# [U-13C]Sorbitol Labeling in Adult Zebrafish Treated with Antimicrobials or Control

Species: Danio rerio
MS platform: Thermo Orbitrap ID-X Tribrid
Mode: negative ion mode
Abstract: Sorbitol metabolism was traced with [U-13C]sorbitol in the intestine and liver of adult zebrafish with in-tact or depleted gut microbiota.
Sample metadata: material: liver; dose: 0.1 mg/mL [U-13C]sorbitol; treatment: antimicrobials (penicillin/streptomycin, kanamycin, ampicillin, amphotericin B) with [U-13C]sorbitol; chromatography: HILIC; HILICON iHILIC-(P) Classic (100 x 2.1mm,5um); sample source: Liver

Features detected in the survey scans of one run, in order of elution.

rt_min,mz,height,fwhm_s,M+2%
4.47,236.005,4.0e4,27,-
4.47,254.023,2.9e3,16,-
4.48,147.030,4.5e3,6,-
4.50,250.995,2.8e3,10,-
4.50,100.004,2.6e3,37,-
4.51,253.031,5.5e3,28,-
4.51,124.984,3.7e3,5,-
4.51,127.001,3.6e3,20,-
4.51,151.043,3.5e3,5,-
4.51,158.082,2.6e3,7,-
4.52,121.032,3.3e3,5,-
4.52,134.866,3.2e3,21,-
4.55,76.970,4.0e3,18,-
4.55,130.051,3.2e3,12,-
4.56,88.040,8.3e3,33,-
4.56,142.998,3.3e3,4,-
4.56,155.005,2.5e3,21,-
4.57,156.005,2.7e3,25,-
4.57,88.004,2.7e3,8,-
4.58,116.072,1.0e4,147,-
4.58,114.936,7.6e3,6,-
4.58,111.009,4.2e3,7,-
4.58,166.054,3.2e3,19,-
4.58,74.025,2.6e3,13,-
4.59,119.947,6.2e3,13,-
4.59,95.025,3.2e3,6,-
4.59,142.998,3.0e3,3,-
4.60,143.035,1.0e4,5,-
4.60,117.019,4.4e3,68,-
4.60,106.041,3.9e3,5,-
4.60,78.959,3.6e3,10,-
4.60,231.549,3.5e3,6,-
4.61,147.030,4.9e3,2,-
4.62,281.099,1.2e4,12,-
4.62,133.050,2.5e3,19,-
4.63,214.021,9.6e3,7,-
4.63,82.041,2.8e3,10,-
4.64,94.981,4.2e4,8,-
4.64,263.023,4.0e3,9,-
4.65,147.030,4.9e3,5,-
4.65,179.067,4.2e3,10,-
4.65,116.972,4.1e3,8,-
4.65,227.999,3.2e3,15,-
4.66,218.103,3.6e4,9,-
4.66,120.038,2.5e4,10,-
4.66,129.019,1.5e4,11,-
4.66,226.012,3.4e3,13,-
4.67,99.009,1.7e4,15,-
4.67,142.998,4.0e3,4,-
4.67,111.020,2.9e3,7,-
4.67,124.040,2.6e3,16,-
4.67,131.036,2.6e3,7,-
4.68,94.981,4.1e4,4,-
4.68,162.982,3.2e4,8,-
4.68,177.096,8.7e3,9,-
4.68,111.009,6.5e3,21,-
4.68,117.056,4.7e3,10,-
4.68,190.035,3.1e3,12,-
4.68,172.958,2.7e3,16,-
4.68,76.970,2.7e3,5,-
4.69,102.056,1.3e4,9,-
4.70,152.048,4.5e3,8,-
4.70,141.014,3.1e3,3,-
4.71,129.019,1.5e4,2,-
4.71,141.021,5.2e3,8,-
4.71,208.985,4.6e3,10,-
4.71,253.033,3.4e3,7,-
4.71,116.929,2.5e3,10,-
4.72,143.035,6.8e4,8,-
4.72,165.019,2.8e4,7,-
4.72,228.993,1.5e4,16,-
4.72,119.037,9.1e3,7,-
4.72,99.045,6.0e3,7,-
4.73,119.037,1.1e4,11,-
4.73,173.009,6.7e3,13,-
4.75,218.105,6.0e3,4,-
4.75,96.970,4.3e3,4,-
4.75,146.025,3.1e3,2,-
4.75,206.103,2.6e3,6,-
4.76,130.088,3.6e3,7,-
4.76,99.046,2.6e3,7,-
4.76,174.002,2.5e3,21,-
4.77,281.051,6.4e3,12,-
4.77,173.424,3.1e3,10,-
4.78,384.153,3.7e3,7,-
4.78,305.013,3.0e3,19,-
4.78,99.020,2.4e3,4,-
4.79,281.053,3.7e3,5,-
4.80,187.043,1.9e4,3,-
4.80,171.027,1.4e4,18,-
4.80,267.065,7.9e3,5,-
4.80,267.085,3.4e3,8,-
4.80,68.996,2.9e3,4,-
4.82,268.071,5.4e3,7,-
4.82,89.040,4.4e3,4,-
4.82,88.998,3.4e3,2,-
4.83,171.029,7.5e3,11,-
4.83,179.056,5.4e3,10,-
4.83,535.155,4.0e3,6,-
4.83,89.009,3.5e3,2,-
4.83,173.010,2.6e3,7,-
4.84,73.030,1.0e4,2,-
4.84,135.031,6.2e3,9,-
4.84,186.045,5.9e3,12,-
4.84,349.077,3.2e3,12,-
4.84,255.021,3.2e3,8,-
4.85,357.106,1.2e4,7,-
4.85,162.984,7.2e3,11,-
4.85,101.025,4.2e3,5,-
4.86,179.057,4.2e3,9,-
4.87,330.069,9.5e3,10,-
4.87,303.050,5.7e3,10,-
4.87,269.080,4.6e3,8,-
4.87,99.009,4.3e3,10,-
4.87,379.088,3.3e3,8,-
4.87,133.031,2.4e3,11,-
4.88,267.081,4.3e3,8,-
4.88,201.040,3.4e3,13,-
4.90,157.124,6.0e3,11,-
4.91,187.042,2.9e4,7,-
4.91,186.047,3.8e3,10,-
4.91,210.088,3.4e3,15,-
4.91,269.080,2.6e3,3,-
4.92,87.009,1.5e4,18,-
4.92,267.067,3.0e3,5,-
4.93,201.038,7.3e3,12,-
4.93,88.998,4.3e3,13,-
4.93,89.031,3.5e3,5,-
4.93,89.055,2.6e3,5,-
4.93,89.032,2.6e3,7,-
4.94,89.030,4.8e3,16,-
4.94,89.019,4.6e3,4,-
4.94,89.020,3.9e3,8,-
4.94,89.051,3.4e3,5,-
4.95,146.968,2.7e3,4,-
4.96,248.975,3.2e3,8,-
4.97,89.027,1.1e4,13,-
4.97,210.090,2.5e3,12,-
4.98,89.026,4.6e4,10,-
4.98,143.036,5.4e3,11,-
4.98,134.896,3.9e3,4,-
4.98,99.009,3.5e3,4,-
4.99,165.076,4.4e3,3,-
4.99,129.020,3.7e3,4,-
4.99,158.118,3.4e3,11,-
5.00,68.996,1.0e4,5,-
5.01,88.041,3.2e3,4,-
5.01,236.007,3.1e3,5,-
5.02,112.052,5.6e3,8,-
5.02,145.014,3.4e3,10,-
5.02,121.031,2.5e3,7,-
5.04,99.009,2.6e3,4,-
5.05,160.061,7.1e3,11,-
5.05,177.040,3.8e3,8,-
5.05,102.056,2.8e3,7,-
5.05,246.074,2.5e3,9,-
5.05,135.971,2.5e3,24,-
5.06,146.969,4.0e3,4,-
5.06,96.970,2.9e3,4,-
5.07,94.981,4.4e4,8,-
5.07,116.929,3.4e3,7,-
5.07,160.063,3.2e3,7,-
5.07,180.032,2.5e3,3,-
5.09,212.092,3.5e3,7,-
5.10,164.076,3.5e3,5,-
5.10,173.424,2.9e3,6,-
5.11,134.895,1.6e4,23,-
5.12,112.052,1.1e4,3,-
5.12,212.090,4.5e3,9,-
5.12,136.891,4.0e3,23,-
5.13,114.936,7.5e3,4,-
5.13,141.013,2.4e3,4,-
5.14,283.079,4.0e4,15,-
5.14,147.030,3.5e3,15,-
5.14,88.041,2.6e3,8,-
5.15,187.024,5.2e3,9,-
5.15,113.000,3.0e3,15,-
5.16,151.040,5.3e3,10,-
5.16,151.043,4.3e3,11,-
5.16,173.423,3.2e3,11,-
5.16,389.291,3.1e3,22,-
5.16,141.013,3.0e3,4,-
5.16,102.056,2.8e3,8,-
5.17,256.059,6.2e3,11,-
5.17,220.082,4.2e3,13,-
5.17,109.041,2.9e3,7,-
5.17,99.020,2.8e3,2,-
5.17,119.032,2.7e3,4,-
5.18,147.030,3.6e3,5,-
5.19,280.103,3.7e3,16,-
5.20,174.957,2.5e3,4,-
5.21,141.019,1.0e4,19,-
5.21,112.987,7.0e3,26,-
5.21,146.969,4.1e3,8,-
5.21,136.863,2.9e3,6,-
5.22,101.061,5.3e3,6,-
5.22,284.081,2.8e3,16,-
5.22,90.028,2.5e3,7,-
5.23,94.981,3.4e4,3,-
5.23,78.959,4.7e3,8,-
5.24,134.866,5.0e3,23,-
5.25,156.991,1.6e4,16,-
5.25,113.025,2.4e3,6,-
5.26,115.040,5.5e3,33,-
5.26,284.015,5.5e3,8,-
5.26,281.041,4.2e3,6,-
5.26,179.046,3.9e3,38,-
5.29,223.020,3.0e3,15,-
5.30,149.046,5.4e4,7,-
5.30,217.003,3.4e4,14,-
5.30,143.991,3.8e3,16,-
5.31,162.982,3.5e4,30,-
5.32,141.020,9.1e3,20,-
5.32,201.025,4.7e3,19,-
5.32,143.021,3.7e3,21,-
5.32,99.020,3.7e3,7,-
5.32,141.013,2.6e3,6,-
5.33,114.936,1.2e4,23,-
5.33,134.865,5.5e3,36,-
5.33,212.090,2.9e3,7,-
5.33,201.113,2.6e3,8,-
5.34,301.056,9.6e3,6,-
5.35,103.040,4.8e4,9,-
5.35,121.031,6.4e3,5,-
5.35,121.039,4.4e3,26,-
5.35,136.863,2.6e3,15,-
5.36,116.035,1.2e4,5,-
5.36,146.969,3.9e3,22,-
5.37,74.025,3.0e3,7,-
5.37,147.030,3.0e3,11,-
5.38,133.050,3.2e3,7,-
5.38,151.043,2.7e3,6,-
5.40,127.077,6.5e4,4,-
5.40,127.001,1.3e4,5,-
5.40,189.077,7.0e3,7,-
5.40,256.044,4.6e3,5,-
5.41,114.019,2.9e3,11,-
5.42,191.019,3.7e3,8,-
5.42,117.020,2.6e3,5,-
5.46,157.123,2.7e4,30,-
5.46,145.050,1.3e4,5,-
5.46,209.969,4.6e3,8,-
5.48,302.099,6.3e3,9,-
5.48,105.018,4.3e3,4,-
5.49,121.031,6.4e4,5,-
5.49,254.982,5.8e4,5,3
5.49,150.889,3.4e3,8,-
5.49,78.959,2.7e3,6,-
5.50,242.078,3.0e4,8,-
5.50,147.030,5.9e3,8,-
5.50,132.923,3.3e3,8,-
5.50,126.987,3.3e3,7,-
5.52,121.944,2.9e3,10,-
5.53,88.041,3.1e3,8,-
5.54,129.039,4.7e3,7,-
5.54,104.021,4.6e3,4,-
5.54,144.030,2.9e3,9,-
5.54,155.005,2.7e3,18,-
5.55,82.041,3.5e3,5,-
5.55,138.019,2.8e3,27,-
5.55,87.045,2.6e3,4,-
5.56,102.056,3.1e3,9,-
5.57,147.030,5.6e3,11,-
5.57,328.045,4.7e3,7,-
5.57,281.248,2.5e3,30,-
5.58,129.092,3.1e3,42,-
5.58,136.863,2.8e3,8,-
5.59,73.030,5.3e4,3,-
5.59,101.061,9.4e3,45,-
5.59,199.170,3.8e3,40,-
5.59,135.030,2.4e3,8,-
5.61,109.040,3.7e3,63,-
5.61,174.934,2.8e3,13,-
5.62,187.098,6.6e4,5,-
5.62,83.025,1.6e4,43,-
5.62,76.970,3.6e3,7,-
5.63,87.004,3.0e3,4,-
5.64,102.056,7.5e3,24,-
5.64,115.040,3.9e3,5,-
5.65,162.982,3.5e4,12,-
5.65,120.038,2.7e4,36,-
5.65,104.021,1.1e4,16,-
5.65,138.987,5.6e3,23,-
5.65,99.009,2.5e3,5,-
5.66,322.114,3.4e3,7,-
5.66,227.201,2.8e3,39,-
5.67,120.035,1.5e4,22,-
5.68,256.236,5.2e3,69,-
5.68,114.056,2.7e3,7,-
5.69,73.030,5.9e4,15,-
5.70,105.017,3.9e4,10,-
5.70,147.030,7.2e3,8,-
5.70,151.061,5.8e3,12,-
5.70,160.935,5.3e3,19,-
5.70,155.006,2.7e3,4,-
5.71,75.009,2.5e4,8,-
5.71,118.993,1.0e4,13,-
5.71,159.066,3.6e3,33,-
5.71,155.005,2.5e3,16,-
5.71,307.112,2.5e3,6,-
5.72,162.982,3.2e4,5,-
5.72,179.056,1.9e4,7,-
5.72,146.046,9.0e3,7,-
5.72,165.038,4.2e3,19,-
5.72,189.040,3.0e3,6,-
5.72,135.030,2.7e3,4,-
5.73,117.020,5.9e3,9,-
5.73,166.054,5.1e3,36,-
5.73,87.003,4.3e3,33,-
5.74,112.052,1.7e4,120,-
5.74,78.959,3.4e3,5,-
5.74,115.076,3.1e3,43,-
5.75,168.013,2.6e3,15,-
5.76,155.005,2.5e3,29,-
5.76,136.863,2.5e3,21,-
5.77,78.959,5.3e3,26,-
5.77,156.005,3.2e3,10,-
5.77,136.991,2.8e3,34,-
5.79,76.970,5.4e3,36,-
5.80,174.956,2.0e4,30,-
5.80,88.004,5.5e3,102,-
5.80,295.191,2.8e3,33,-
5.81,157.123,2.8e4,19,-
5.81,270.101,1.6e4,49,-
5.81,123.027,5.1e3,17,-
5.83,118.993,1.1e4,5,-
5.83,146.025,9.1e3,92,-
5.83,147.030,6.6e3,6,-
5.83,151.043,5.1e3,34,-
5.83,156.998,4.4e3,42,-
5.83,154.087,2.6e3,30,-
5.84,73.030,5.2e4,2,-
5.84,99.020,8.7e3,44,-
5.84,169.098,5.2e3,46,-
5.84,135.030,2.7e3,18,-
5.85,284.267,2.8e3,39,-
5.85,135.045,2.6e3,13,-
5.86,73.030,5.4e4,3,-
5.86,68.996,3.8e4,60,-
5.86,156.005,2.6e3,6,-
5.87,96.970,2.0e4,28,-
5.87,95.025,2.5e3,5,-
5.88,293.176,1.2e4,172,-
5.88,156.001,6.8e3,38,-
5.88,281.248,2.5e3,15,-
5.88,156.946,2.4e3,16,-
5.89,73.030,5.4e4,74,-
5.89,116.928,8.1e3,23,-
5.89,147.030,6.5e3,5,-
5.89,148.063,4.3e3,5,-
5.89,171.139,3.1e3,72,-
5.90,215.082,5.3e3,10,-
5.90,172.958,3.7e3,39,-
5.91,76.970,3.2e3,5,-
5.92,92.928,4.8e3,16,-
5.92,121.944,3.6e3,20,-
5.93,134.894,6.3e3,8,-
5.94,203.083,6.9e4,8,-
5.97,80.917,1.7e4,7,-
5.97,204.086,6.3e3,8,-
5.99,109.041,2.5e3,8,-
6.00,120.038,3.0e4,17,-
6.00,173.423,2.9e3,8,-
6.00,116.935,2.7e3,10,-
6.01,157.123,2.9e4,43,-
6.01,111.020,4.2e3,9,-
6.02,193.071,3.7e3,11,-
6.03,146.082,8.7e3,10,-
6.03,253.093,8.7e3,8,-
6.03,169.849,3.5e3,30,-
6.05,123.902,5.2e4,63,-
6.05,78.919,1.9e4,16,-
6.06,218.006,2.5e3,10,-
6.07,141.019,8.3e3,16,-
6.07,197.076,3.0e3,13,-
6.07,191.107,2.5e3,39,-
6.08,233.154,3.3e3,90,-
6.08,166.054,2.6e3,7,-
6.10,196.073,4.7e4,13,-
6.10,148.044,7.1e3,2,-
6.10,106.041,4.9e3,11,-
6.11,171.066,4.3e3,18,-
6.11,102.056,3.1e3,4,-
6.12,114.936,1.5e4,19,-
6.13,80.917,2.9e3,5,-
6.15,196.059,2.9e3,7,-
6.16,169.099,2.4e3,5,-
6.17,157.036,2.7e3,7,-
6.18,99.008,2.6e3,8,-
6.19,117.075,4.9e3,3,-
6.19,147.030,4.3e3,12,-
6.20,105.018,2.9e3,11,-
6.21,125.900,2.0e4,28,-
6.22,115.040,3.4e3,5,-
6.22,88.041,3.3e3,3,-
6.24,118.993,1.2e4,18,-
6.24,123.027,3.0e3,9,-
6.24,233.156,2.6e3,10,-
6.25,99.020,4.3e3,3,-
6.26,125.899,4.7e3,8,-
